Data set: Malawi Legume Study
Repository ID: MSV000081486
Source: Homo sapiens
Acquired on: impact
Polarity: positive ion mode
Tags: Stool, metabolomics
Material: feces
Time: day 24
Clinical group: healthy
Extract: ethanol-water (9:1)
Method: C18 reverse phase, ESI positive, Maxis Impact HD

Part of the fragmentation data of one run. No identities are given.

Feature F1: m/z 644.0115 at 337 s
190.9479/13
319.0865/10
353.2090/13
539.2787/17
557.2797/19
580.3014/10
593.2939/9
598.2995/10
642.2700/10
644.0110/100

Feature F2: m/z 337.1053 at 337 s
217.1095/8
250.0005/7
261.1043/13
266.1921/7
277.1135/8
279.2403/8
317.1831/6
335.1881/17
335.2202/7
337.1070/100

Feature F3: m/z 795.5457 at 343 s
111.1155/4
275.1089/3
313.1675/3
461.0577/3
490.0387/4
551.0667/3
663.3379/4
711.9307/4
714.1342/3
795.5470/100

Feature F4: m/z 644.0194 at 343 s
142.9387/31
213.9648/34
539.2715/100
540.2753/48
557.2830/44
558.2912/50
559.2844/41
608.5098/36
622.0494/79
641.0208/33

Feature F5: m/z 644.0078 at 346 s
83.0832/10
136.9194/13
188.0874/11
213.9679/10
296.8983/11
317.0617/12
541.2816/13
557.2868/29
580.3036/26
644.0081/100

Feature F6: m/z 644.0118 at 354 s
173.0192/18
181.1202/12
190.9531/22
220.0363/12
243.0244/14
313.2731/13
317.0597/13
517.0323/11
557.2879/17
644.0114/100

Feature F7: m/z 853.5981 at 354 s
136.0623/8
169.1368/9
200.0961/11
218.8666/9
277.9346/8
566.0291/10
622.0264/11
833.7593/8
843.0620/8
853.5946/100

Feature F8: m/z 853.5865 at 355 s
181.0223/5
369.1782/5
378.9368/6
422.2608/6
440.1525/6
482.9520/6
573.5201/6
664.9754/7
847.8792/7
853.5859/100

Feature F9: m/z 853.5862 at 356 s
284.0719/5
422.2509/5
447.0663/5
489.5970/6
622.1616/4
622.4258/4
679.3268/5
794.1154/5
851.5735/4
853.5873/100

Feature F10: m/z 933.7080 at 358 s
261.1017/8
319.1955/10
337.2055/44
338.2073/11
355.2166/100
356.2195/18
373.2263/11
635.4569/95
636.4606/31
637.4621/7

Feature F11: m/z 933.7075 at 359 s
261.1013/8
319.1936/9
337.2054/43
338.2072/6
355.2165/88
356.2204/16
373.2267/11
635.4567/100
636.4621/44
637.4636/10

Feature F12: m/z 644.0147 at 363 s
98.9836/9
164.0641/8
171.0043/8
281.0367/9
308.3102/9
317.0611/10
385.3287/8
480.1019/8
618.9877/8
644.0107/100

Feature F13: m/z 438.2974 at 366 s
142.0260/8
198.0510/10
257.1420/7
266.2838/32
267.2874/14
275.1524/27
284.2988/14
293.1672/7
420.2928/7
438.3009/100

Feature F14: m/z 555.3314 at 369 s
121.0998/6
135.1181/7
147.1197/8
163.0388/35
181.0503/42
181.1258/4
201.1640/6
215.1803/5
357.2806/100
358.2824/31

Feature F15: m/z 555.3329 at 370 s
161.1361/12
163.0397/35
181.0476/13
220.1512/6
243.2166/5
247.1664/5
357.2817/100
358.2715/16
393.2406/8
518.3296/5

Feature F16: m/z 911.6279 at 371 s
236.9807/9
310.1864/11
437.1987/10
480.8138/10
518.8453/10
684.0550/12
719.0085/9
742.6353/9
784.4479/11
911.6209/100

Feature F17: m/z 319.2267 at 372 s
76.0741/4
99.0485/4
184.0766/5
234.1654/4
248.0582/4
267.1600/5
275.1515/6
317.0641/6
317.1104/4
319.2236/100

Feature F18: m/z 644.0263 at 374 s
140.9985/59
152.0771/78
217.0444/59
402.3298/61
423.2277/84
471.3551/67
593.0372/61
605.1721/100
624.2686/63
629.3558/67

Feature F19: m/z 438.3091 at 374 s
142.0151/8
155.0117/14
266.2850/100
267.2854/47
279.0732/6
284.2999/31
297.2708/9
364.2654/11
420.2830/10
421.2880/8

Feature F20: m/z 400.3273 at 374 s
85.0295/100
131.9845/48
144.1037/32
322.1494/32
329.0199/32
350.1433/33
358.2529/34
358.7298/37
375.9905/33
376.9991/60

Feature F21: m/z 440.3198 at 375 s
98.9847/6
155.0116/17
198.0538/5
266.2858/73
267.2901/17
284.2940/20
364.2639/7
420.2891/16
422.3029/9
438.2997/100

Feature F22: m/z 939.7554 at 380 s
321.2111/9
339.2214/41
340.2253/8
345.2374/10
357.2321/47
358.2357/9
375.2420/22
639.4882/100
640.4905/41
641.4948/9

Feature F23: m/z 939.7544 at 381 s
321.2102/8
339.2210/40
340.2245/6
345.2377/8
357.2316/46
358.2360/9
375.2426/19
639.4874/100
640.4915/40
641.4897/6

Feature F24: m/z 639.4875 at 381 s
321.2111/29
339.2225/100
340.2273/24
343.2166/3
357.2323/73
358.2338/23
359.2357/5
375.2418/44
376.2489/9
639.4901/91

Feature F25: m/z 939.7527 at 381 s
321.2069/10
323.2544/6
339.2222/25
340.2249/9
357.2334/23
358.2357/5
375.2427/24
639.4863/100
640.4890/32
641.5034/16

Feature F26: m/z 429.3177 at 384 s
80.9463/9
81.0686/9
85.0313/8
250.9878/8
273.7015/11
308.0726/8
340.2367/9
355.1861/9
357.2232/12
429.3195/100

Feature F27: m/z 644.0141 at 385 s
298.6886/8
317.0700/17
347.1960/7
374.1871/8
448.2802/8
558.0084/8
583.3444/8
605.7757/11
641.3438/8
644.0086/100

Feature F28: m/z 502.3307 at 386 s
164.0071/9
188.0092/8
266.3171/7
285.1104/10
313.2727/7
431.1675/7
443.2515/11
444.2615/19
500.3503/8
502.3280/100

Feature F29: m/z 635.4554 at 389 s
337.1049/18
337.1682/4
337.2052/25
338.1107/5
355.2159/100
356.2189/13
373.2267/96
374.2264/13
375.2332/3
635.4573/78

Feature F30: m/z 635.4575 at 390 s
321.2429/8
337.1054/19
337.2053/18
355.2154/100
356.2168/20
357.2145/5
359.2130/5
373.2274/77
374.2274/17
635.4591/81

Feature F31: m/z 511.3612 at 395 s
104.1077/47
125.0026/28
163.0169/18
184.0734/100
258.1063/30
337.2764/23
338.2946/22
410.7953/13
413.1855/13
511.3615/24

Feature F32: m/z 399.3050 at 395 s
85.0269/9
147.0958/8
237.9425/8
249.9286/8
346.9988/8
367.0114/10
367.2222/8
377.2133/8
388.0231/11
399.3064/100

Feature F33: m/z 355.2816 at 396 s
138.8949/9
196.1865/10
229.0423/12
240.8689/8
278.9005/8
303.1087/8
303.1868/16
313.2943/9
342.1100/10
355.2849/100

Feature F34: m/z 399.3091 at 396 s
85.0297/17
133.0618/9
211.2074/8
229.1457/9
265.9396/9
309.9483/9
316.9823/8
357.9934/9
367.0013/8
399.3112/100

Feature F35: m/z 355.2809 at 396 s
85.0996/6
121.0689/6
181.1188/7
184.0717/7
291.0063/9
308.2945/8
332.2939/12
340.3617/6
349.3217/7
355.2806/100

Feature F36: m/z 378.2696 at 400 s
151.9816/9
153.0988/10
205.1286/14
213.1010/8
236.0959/9
290.8818/9
337.2066/20
345.2350/9
363.3050/13
378.2721/100

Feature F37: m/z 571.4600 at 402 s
89.0593/44
142.0040/29
179.9402/23
231.1544/23
313.2760/100
371.2285/89
372.2163/25
383.2310/23
429.2100/30
513.5986/23

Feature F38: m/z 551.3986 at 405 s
131.0031/16
184.0694/11
205.1989/11
206.1262/16
243.1391/14
303.1885/13
337.2052/23
374.2596/100
374.7560/30
510.3979/11

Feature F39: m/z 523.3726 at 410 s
173.0198/7
184.0727/100
273.1805/96
274.1803/11
341.3091/16
354.3137/8
520.2618/7
521.2765/7
521.3832/5
523.3707/66

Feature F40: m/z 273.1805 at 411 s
219.1378/5
230.0854/6
230.2224/8
231.2256/7
249.2345/4
256.2722/5
270.1944/4
271.3157/17
273.1803/100

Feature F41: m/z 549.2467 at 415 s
184.0757/13
353.1878/10
421.2290/26
423.1951/10
449.2439/18
473.3987/10
522.2608/12
546.3630/21
547.3625/15
549.2448/100

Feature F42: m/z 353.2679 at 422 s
113.0790/4
184.0742/13
264.2727/8
285.3031/4
331.3065/10
332.3112/6
338.3415/4
349.3149/4
351.2221/7
353.2668/100

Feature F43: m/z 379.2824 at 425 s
113.0990/6
166.0897/6
178.8722/4
184.0758/5
258.0852/5
332.3082/7
343.1950/11
344.2013/7
377.2666/6
379.2818/100

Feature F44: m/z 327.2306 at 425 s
147.0312/10
173.0987/8
184.0790/11
189.1627/5
190.1232/7
251.0901/8
267.1487/7
280.9185/6
325.2080/7
327.2332/100

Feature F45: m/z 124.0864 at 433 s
115.9624/5
124.0877/100

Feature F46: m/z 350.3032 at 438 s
89.0593/8
108.9905/11
169.9856/7
184.0724/11
208.1221/12
264.2664/11
281.2620/12
350.3024/100

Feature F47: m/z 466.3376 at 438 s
146.0650/5
155.0085/8
198.0636/5
294.3172/40
295.3207/21
312.3238/21
425.3092/5
448.3167/5
463.2735/6
466.3313/100

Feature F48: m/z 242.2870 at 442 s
85.1051/9
111.1169/11
197.1008/7
207.1419/6
220.8868/9
242.2849/100

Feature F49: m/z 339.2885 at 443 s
74.9337/3
107.0861/3
236.2348/6
270.8527/3
323.2186/4
336.9156/5
337.0553/5
337.1083/66
337.2691/27
339.2865/100

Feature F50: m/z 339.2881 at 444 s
76.0311/2
187.1293/2
205.8961/2
209.1934/2
227.1580/3
307.3175/2
329.7806/2
337.1075/38
337.2725/30
339.2858/100

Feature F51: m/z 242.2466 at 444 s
83.0847/17
111.1155/7
127.1267/6
188.1228/9
207.1519/14
223.1235/5
242.2491/100

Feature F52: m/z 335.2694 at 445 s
75.0436/25
133.0882/15
159.0807/13
177.1247/12
178.1317/13
195.1327/31
211.0685/11
223.1446/11
333.1904/10
335.2728/100

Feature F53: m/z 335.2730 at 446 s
167.0729/59
217.1066/48
218.8703/50
283.2439/46
317.3057/100
322.1227/52
330.0681/50
331.2146/87
333.2752/91
335.2725/100

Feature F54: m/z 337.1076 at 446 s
125.0939/3
169.0259/3
184.0752/3
209.2019/3
228.9586/3
236.8789/3
295.1917/5
315.2133/7
331.2216/12
337.1073/100

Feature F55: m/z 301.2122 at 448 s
83.0824/2
84.0890/2
240.2406/4
257.1308/1
257.2514/2
258.2493/13
259.2525/3
275.2572/1
276.2618/6
301.2121/100

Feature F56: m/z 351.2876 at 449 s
77.0038/3
184.0694/2
265.1065/2
273.0746/2
291.0576/4
301.1295/2
309.1327/2
331.3062/2
349.2593/2
351.2904/100

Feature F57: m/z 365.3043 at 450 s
90.9723/4
126.0533/5
211.0392/5
321.1498/3
324.0990/4
324.2701/4
331.1463/5
363.1720/4
363.2872/54
365.3012/100

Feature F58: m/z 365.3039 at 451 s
97.1057/4
167.9067/3
177.0219/5
203.0154/4
214.1010/3
253.1497/4
254.1492/4
363.2571/3
363.2876/16
365.3023/100

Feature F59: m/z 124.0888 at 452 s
107.0224/5
124.0867/100

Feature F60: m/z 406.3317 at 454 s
231.0423/4
239.0966/5
250.1840/5
256.2667/4
321.2021/5
339.2219/12
340.2328/4
360.3211/17
404.3157/7
406.3276/100

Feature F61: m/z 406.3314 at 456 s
148.0412/3
204.0874/4
249.1760/4
292.7868/3
339.2222/9
342.8952/3
346.9486/3
360.3250/16
361.3176/3
406.3284/100

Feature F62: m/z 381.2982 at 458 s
80.9480/19
98.9818/9
155.0238/10
174.9862/10
184.0733/15
187.0033/9
236.9155/10
328.0603/9
339.1829/18
381.2964/100

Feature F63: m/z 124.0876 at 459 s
84.0437/4
124.0869/100

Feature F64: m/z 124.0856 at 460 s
81.0438/5
83.0647/4
101.9482/4
124.0872/100

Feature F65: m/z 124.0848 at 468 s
83.0417/5
84.0505/6
92.0144/5
102.9580/4
116.9710/7
124.0862/100

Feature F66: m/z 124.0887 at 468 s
84.0535/4
115.9574/4
116.9747/5
124.0866/100

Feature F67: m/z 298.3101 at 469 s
84.0756/9
116.1079/10
123.1153/7
169.1233/8
245.8879/12
252.8811/7
256.2117/7
256.2633/23
279.2274/9
298.3069/100

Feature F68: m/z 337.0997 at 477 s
123.1119/6
135.1107/10
139.1087/7
164.0336/5
181.0835/8
337.1043/100

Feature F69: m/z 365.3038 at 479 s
116.0668/5
148.0863/5
165.1592/5
204.0903/6
205.0205/4
205.1547/5
222.9798/5
242.8223/7
278.1171/8
365.3050/100

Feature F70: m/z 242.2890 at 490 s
80.9474/7
90.9674/7
107.9675/11
161.0447/6
198.9547/8
215.9335/11
217.1279/8
223.1016/5
242.2853/100

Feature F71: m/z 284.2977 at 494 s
93.0674/7
98.0977/11
125.0924/7
127.0776/11
135.1190/7
233.9040/10
233.9238/8
255.0800/7
261.8984/13
284.2957/100

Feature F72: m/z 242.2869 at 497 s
113.1310/6
142.0917/4
178.0927/6
184.8881/6
201.1141/6
210.8824/5
242.2858/100

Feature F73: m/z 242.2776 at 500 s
80.9450/69
85.0996/56
130.9762/100
184.8927/62

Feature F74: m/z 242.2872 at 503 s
147.1029/6
176.0253/7
184.8871/8
185.8989/8
198.9546/5
200.2011/5
201.9769/5
203.0507/8
210.8834/6
242.2846/100

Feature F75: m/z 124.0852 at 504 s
77.0356/2
80.0492/2
97.0743/1
115.9661/1
124.0863/100

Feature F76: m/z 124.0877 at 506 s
83.0593/7
84.0444/1
124.0864/100

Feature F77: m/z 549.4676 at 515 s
90.9750/58
190.8961/30
296.3424/38
298.3487/100
299.3461/30
356.9310/39
365.7656/42
367.8069/30
546.4927/51
549.4660/95

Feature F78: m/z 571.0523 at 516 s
181.1281/13
184.8882/25
208.9095/11
211.2079/10
244.1733/15
284.8225/14
285.2310/11
447.7530/10
568.5614/42
571.0560/100

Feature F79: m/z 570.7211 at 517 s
99.0798/12
176.0378/13
179.0461/12
184.8848/19
269.2186/14
282.2802/13
318.2634/12
567.8400/13
568.5583/43
570.7188/100

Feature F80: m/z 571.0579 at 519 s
80.9493/8
200.9530/6
215.1614/8
300.2911/12
355.1354/6
566.3735/5
568.3760/6
568.4253/8
568.5554/13
571.0522/100

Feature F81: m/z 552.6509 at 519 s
121.0997/3
183.1291/3
190.9023/4
199.1785/3
216.9046/3
262.1840/3
298.3471/12
549.4491/11
550.4572/4
550.6294/100

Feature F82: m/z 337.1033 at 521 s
81.0699/58
113.0274/100
173.0868/61
181.0807/67
184.0783/47
191.1790/75
248.1396/58
249.0949/83
282.2686/53
322.9359/64

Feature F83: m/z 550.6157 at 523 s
90.9775/20
97.0922/23
282.2772/23
286.8146/20
298.3478/100
299.3430/22
341.2892/36
537.9995/20
547.4404/25
548.6317/22

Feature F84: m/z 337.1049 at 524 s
142.9341/6
149.0578/9
218.8697/8
231.9124/6
277.1194/10
279.0498/6
290.8874/7
335.1489/12
335.1954/8
337.1054/100

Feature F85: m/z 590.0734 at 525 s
216.9274/11
264.0903/11
264.2686/27
576.5688/16
587.4413/11
587.5504/100
588.3821/12
588.4438/12
588.5526/45
590.0648/80

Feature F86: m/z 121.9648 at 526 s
82.0640/15
121.9668/100

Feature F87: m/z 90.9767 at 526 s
88.0056/100

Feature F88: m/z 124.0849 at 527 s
83.0612/1
107.0619/1
116.9718/1
124.0868/100

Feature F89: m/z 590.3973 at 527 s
184.8910/10
216.9249/10
226.9554/9
264.2723/16
352.7898/10
576.5667/13
587.5509/100
588.4766/10
588.5519/46
590.4031/51

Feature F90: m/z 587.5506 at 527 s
80.9468/10
142.9391/7
179.0303/11
186.1244/15
226.9574/13
274.9178/8
352.8257/8
585.4324/10
585.8980/8
587.5533/100

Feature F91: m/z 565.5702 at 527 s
226.9480/14
282.2836/93
283.2835/16
299.3133/16
309.3335/12
310.3111/94
311.3171/26
328.3464/24
563.3729/20
565.5721/100

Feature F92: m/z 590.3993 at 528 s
184.8928/22
264.2213/8
264.2684/15
282.2785/11
287.1942/8
420.8586/8
571.3852/8
576.5731/22
587.5517/100
588.5526/73

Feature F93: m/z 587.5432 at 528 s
81.0311/7
133.0922/8
184.8935/10
186.0752/9
190.1095/5
244.1655/6
252.8724/5
409.1153/6
585.4300/6
587.5502/100

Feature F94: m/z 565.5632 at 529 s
184.8902/15
281.2999/13
282.2802/100
283.2789/31
299.3028/31
309.3261/15
310.3092/77
311.3103/14
563.3787/18
565.5679/76

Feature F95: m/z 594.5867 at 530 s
236.2347/22
258.8936/15
264.2692/100
265.2733/17
282.2848/14
576.5688/69
577.5784/16
578.5789/17
591.0762/24
591.3917/19

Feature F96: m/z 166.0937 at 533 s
120.0800/10
123.1132/8
124.0856/64
125.0845/13
148.0877/8
166.0974/100

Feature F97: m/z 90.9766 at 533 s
88.0057/100
88.5084/56
89.0076/52

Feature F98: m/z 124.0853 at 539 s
83.0589/2
92.9324/1
116.9746/1
124.0859/100

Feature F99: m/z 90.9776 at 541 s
84.9436/100
87.9993/61

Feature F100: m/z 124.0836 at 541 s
82.0650/1
83.0575/2
89.1211/1
101.9487/1
116.9734/1
124.0861/100
